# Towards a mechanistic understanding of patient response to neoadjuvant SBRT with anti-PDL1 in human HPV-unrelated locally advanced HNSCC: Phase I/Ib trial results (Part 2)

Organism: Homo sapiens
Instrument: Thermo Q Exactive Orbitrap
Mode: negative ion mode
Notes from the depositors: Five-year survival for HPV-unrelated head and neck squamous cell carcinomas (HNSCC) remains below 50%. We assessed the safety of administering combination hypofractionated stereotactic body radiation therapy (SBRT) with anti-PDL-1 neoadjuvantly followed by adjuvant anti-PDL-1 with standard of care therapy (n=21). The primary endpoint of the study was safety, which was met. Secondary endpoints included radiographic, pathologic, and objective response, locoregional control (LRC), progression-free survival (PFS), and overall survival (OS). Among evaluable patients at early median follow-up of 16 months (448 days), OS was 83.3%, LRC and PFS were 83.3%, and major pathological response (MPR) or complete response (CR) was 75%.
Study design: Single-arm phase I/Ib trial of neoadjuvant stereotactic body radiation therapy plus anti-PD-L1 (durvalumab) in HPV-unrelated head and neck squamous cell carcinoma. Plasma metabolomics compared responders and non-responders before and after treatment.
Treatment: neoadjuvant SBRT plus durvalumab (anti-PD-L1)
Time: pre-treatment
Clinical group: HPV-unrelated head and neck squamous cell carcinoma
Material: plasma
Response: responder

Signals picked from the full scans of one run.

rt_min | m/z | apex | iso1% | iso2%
1.67 | 222.884 | 8.5e3 | - | -
1.68 | 171.019 | 8.8e3 | - | -
1.68 | 119.060 | 6.1e3 | - | -
1.69 | 97.028 | 6.9e3 | - | -
1.69 | 114.988 | 6.4e3 | - | -
1.70 | 146.960 | 1.3e5 | - | -
1.70 | 172.993 | 6.7e4 | - | -
1.70 | 178.942 | 1.3e4 | - | -
1.70 | 166.923 | 1.2e4 | - | -
1.70 | 327.072 | 7.8e3 | - | -
1.70 | 142.995 | 7.6e3 | - | -
1.70 | 189.006 | 7.1e3 | - | -
1.71 | 178.948 | 9.6e3 | - | -
1.71 | 210.925 | 8.6e3 | - | -
1.71 | 266.834 | 6.9e3 | - | -
1.71 | 192.964 | 6.9e3 | - | -
1.72 | 190.099 | 1.8e5 | - | -
1.72 | 95.024 | 1.9e5 | - | -
1.72 | 281.103 | 1.9e5 | 12 | -
1.72 | 110.035 | 1.7e5 | - | -
1.72 | 107.024 | 1.6e5 | - | -
1.72 | 136.050 | 1.5e5 | - | -
1.72 | 122.035 | 1.3e5 | - | -
1.72 | 125.034 | 1.1e5 | - | -
1.72 | 283.082 | 8.3e4 | - | -
1.72 | 164.071 | 7.7e4 | - | -
1.72 | 100.039 | 7.5e4 | - | -
1.72 | 131.070 | 7.5e4 | - | -
1.72 | 100.003 | 7.4e4 | - | -
1.72 | 121.039 | 7.2e4 | - | -
1.72 | 127.050 | 6.3e4 | - | -
1.72 | 71.012 | 6.0e4 | - | -
1.72 | 145.061 | 5.9e4 | - | -
1.72 | 140.045 | 5.9e4 | - | -
1.72 | 98.034 | 5.8e4 | - | -
1.72 | 101.034 | 5.8e4 | - | -
1.72 | 184.097 | 5.7e4 | - | -
1.72 | 137.034 | 5.4e4 | - | -
1.72 | 152.045 | 4.7e4 | - | -
1.72 | 65.997 | 4.5e4 | - | -
1.72 | 94.028 | 3.9e4 | - | -
1.72 | 116.024 | 3.7e4 | - | -
1.72 | 117.044 | 3.6e4 | - | -
1.72 | 164.045 | 3.5e4 | - | -
1.72 | 92.973 | 3.3e4 | - | -
1.72 | 143.045 | 3.1e4 | - | -
1.72 | 166.061 | 2.7e4 | - | -
1.72 | 122.023 | 2.6e4 | - | -
1.72 | 141.054 | 2.4e4 | - | -
1.72 | 73.015 | 2.4e4 | - | -
1.72 | 84.019 | 1.9e4 | - | -
1.72 | 116.053 | 1.9e4 | - | -
1.73 | 137.023 | 1.9e5 | - | -
1.73 | 129.054 | 1.9e5 | - | -
1.73 | 201.112 | 1.8e5 | - | -
1.73 | 230.012 | 1.7e5 | - | -
1.73 | 101.059 | 1.6e5 | - | -
1.73 | 298.807 | 1.6e5 | - | -
1.73 | 237.113 | 1.5e5 | - | -
1.73 | 82.040 | 1.0e5 | - | -
1.73 | 134.035 | 9.8e4 | - | -
1.73 | 148.050 | 9.3e4 | - | -
1.73 | 206.068 | 9.0e4 | - | -
1.73 | 198.113 | 7.6e4 | - | -
1.73 | 114.018 | 7.2e4 | - | -
1.73 | 415.162 | 6.4e4 | - | -
1.73 | 160.934 | 6.3e4 | - | -
1.73 | 229.108 | 4.4e4 | - | -
1.73 | 407.171 | 4.3e4 | - | -
1.73 | 139.050 | 4.1e4 | - | -
1.73 | 117.054 | 4.1e4 | - | -
1.73 | 217.108 | 3.6e4 | - | -
1.73 | 206.082 | 2.9e4 | - | -
1.73 | 112.039 | 2.9e4 | - | -
1.73 | 135.055 | 2.9e4 | - | -
1.73 | 215.092 | 2.8e4 | - | -
1.73 | 110.023 | 2.7e4 | - | -
1.73 | 215.009 | 2.6e4 | - | -
1.73 | 115.005 | 2.5e4 | - | -
1.73 | 155.045 | 2.5e4 | - | -
1.73 | 111.055 | 2.4e4 | - | -
1.73 | 150.030 | 2.2e4 | - | -
1.73 | 146.035 | 1.9e4 | - | -
1.73 | 193.123 | 1.8e5 | - | -
1.73 | 157.122 | 1.7e5 | - | -
1.73 | 179.056 | 1.6e5 | - | -
1.73 | 280.097 | 1.5e5 | - | -
1.73 | 218.029 | 1.4e5 | - | -
1.73 | 218.997 | 1.3e5 | - | -
1.73 | 233.067 | 1.1e5 | - | -
1.73 | 186.113 | 7.3e4 | - | -
1.73 | 185.081 | 5.7e4 | - | -
1.73 | 485.166 | 4.8e4 | - | -
1.73 | 295.119 | 4.6e4 | - | -
1.73 | 439.161 | 4.0e4 | - | -
1.73 | 144.044 | 3.6e4 | - | -
1.73 | 244.931 | 3.5e4 | - | -
1.73 | 156.066 | 3.2e4 | - | -
1.73 | 294.812 | 3.0e4 | - | -
1.73 | 270.812 | 2.8e4 | - | -
1.73 | 127.075 | 2.6e4 | - | -
1.74 | 433.127 | 2.0e5 | - | -
1.74 | 193.035 | 1.8e5 | - | -
1.74 | 275.023 | 1.6e5 | - | -
1.74 | 143.070 | 1.5e5 | - | -
1.74 | 541.265 | 1.4e5 | - | -
1.74 | 123.055 | 1.2e5 | - | -
1.74 | 135.008 | 1.2e5 | - | -
1.74 | 213.113 | 1.1e5 | - | -
1.74 | 273.107 | 9.8e4 | - | -
1.74 | 319.663 | 9.6e4 | - | -
1.74 | 85.028 | 8.0e4 | - | -
1.74 | 310.658 | 7.6e4 | - | -
1.74 | 481.112 | 7.6e4 | - | -
1.74 | 455.109 | 7.4e4 | - | -
1.74 | 105.044 | 7.3e4 | - | -
1.74 | 150.066 | 6.5e4 | - | -
1.74 | 479.154 | 5.2e4 | - | -
1.74 | 133.039 | 4.1e4 | - | -
1.74 | 162.066 | 4.1e4 | - | -
1.74 | 149.046 | 2.9e4 | - | -
1.74 | 81.044 | 2.7e4 | - | -
1.74 | 242.139 | 2.7e4 | - | -
1.74 | 150.055 | 2.4e4 | - | -
1.74 | 127.039 | 2.3e4 | - | -
1.74 | 207.926 | 2.2e4 | - | -
1.75 | 624.339 | 1.9e5 | - | -
1.75 | 188.951 | 1.9e5 | - | -
1.75 | 539.250 | 1.5e5 | - | -
1.75 | 433.207 | 1.5e5 | - | -
1.75 | 143.107 | 1.5e5 | - | -
1.75 | 190.948 | 1.2e5 | - | -
1.75 | 155.070 | 1.0e5 | - | -
1.75 | 527.108 | 9.9e4 | - | -
1.75 | 336.135 | 9.1e4 | - | -
1.75 | 158.118 | 8.9e4 | - | -
1.75 | 302.660 | 6.9e4 | - | -
1.75 | 525.270 | 6.0e4 | - | -
1.75 | 138.066 | 5.9e4 | - | -
1.75 | 194.082 | 5.2e4 | - | -
1.75 | 389.181 | 4.4e4 | - | -
1.75 | 160.050 | 2.5e4 | - | -
1.75 | 142.050 | 2.2e4 | - | -
1.75 | 481.244 | 1.9e5 | - | -
1.75 | 185.074 | 1.4e5 | - | -
1.75 | 260.023 | 1.3e5 | - | -
1.75 | 528.263 | 1.3e5 | - | -
1.75 | 255.233 | 9.8e4 | - | -
1.75 | 479.228 | 9.3e4 | - | -
1.75 | 288.619 | 6.8e4 | - | -
1.75 | 304.153 | 5.5e4 | - | -
1.75 | 123.044 | 4.2e4 | - | -
1.75 | 343.085 | 3.9e4 | - | -
1.75 | 131.070 | 3.1e4 | - | -
1.75 | 175.958 | 2.3e4 | - | -
1.76 | 387.185 | 2.1e5 | - | -
1.76 | 288.124 | 2.0e5 | - | -
1.76 | 309.101 | 1.9e5 | - | -
1.76 | 217.002 | 1.9e5 | - | -
1.76 | 395.135 | 1.7e5 | - | -
1.76 | 226.017 | 1.5e5 | - | -
1.76 | 483.260 | 1.3e5 | 33 | -
1.76 | 336.159 | 9.5e4 | - | -
1.76 | 377.160 | 9.1e4 | - | -
1.76 | 145.086 | 8.1e4 | - | -
1.76 | 258.171 | 7.7e4 | - | -
1.76 | 160.938 | 7.5e4 | - | -
1.76 | 261.134 | 6.8e4 | - | -
1.76 | 213.086 | 6.4e4 | - | -
1.76 | 283.119 | 5.7e4 | - | -
1.76 | 197.081 | 5.1e4 | - | -
1.76 | 207.941 | 4.1e4 | - | -
1.76 | 176.071 | 3.6e4 | - | -
1.76 | 329.160 | 3.5e4 | - | -
1.76 | 309.652 | 3.2e4 | - | -
1.76 | 236.971 | 3.1e4 | - | -
1.76 | 190.928 | 2.8e4 | - | -
1.76 | 241.108 | 2.7e4 | - | -
1.76 | 181.086 | 2.7e4 | - | -
1.76 | 301.165 | 2.5e4 | - | -
1.76 | 166.924 | 2.4e4 | - | -
1.76 | 249.994 | 2.1e5 | - | -
1.76 | 148.039 | 1.4e5 | - | -
1.76 | 192.082 | 1.4e5 | - | -
1.76 | 429.213 | 1.4e5 | - | -
1.76 | 215.001 | 1.4e5 | - | -
1.76 | 613.359 | 1.0e5 | - | -
1.76 | 146.960 | 9.4e4 | - | -
1.76 | 235.973 | 7.6e4 | - | -
1.76 | 583.313 | 7.3e4 | - | -
1.76 | 177.967 | 5.7e4 | - | -
1.76 | 165.055 | 4.9e4 | - | -
1.76 | 337.142 | 4.8e4 | - | -
1.76 | 163.951 | 4.8e4 | - | -
1.76 | 427.197 | 4.7e4 | - | -
1.76 | 269.140 | 4.4e4 | - | -
1.76 | 343.139 | 3.2e4 | - | -
1.76 | 241.057 | 3.1e4 | - | -
1.76 | 495.260 | 2.8e4 | - | -
1.76 | 155.107 | 2.5e4 | - | -
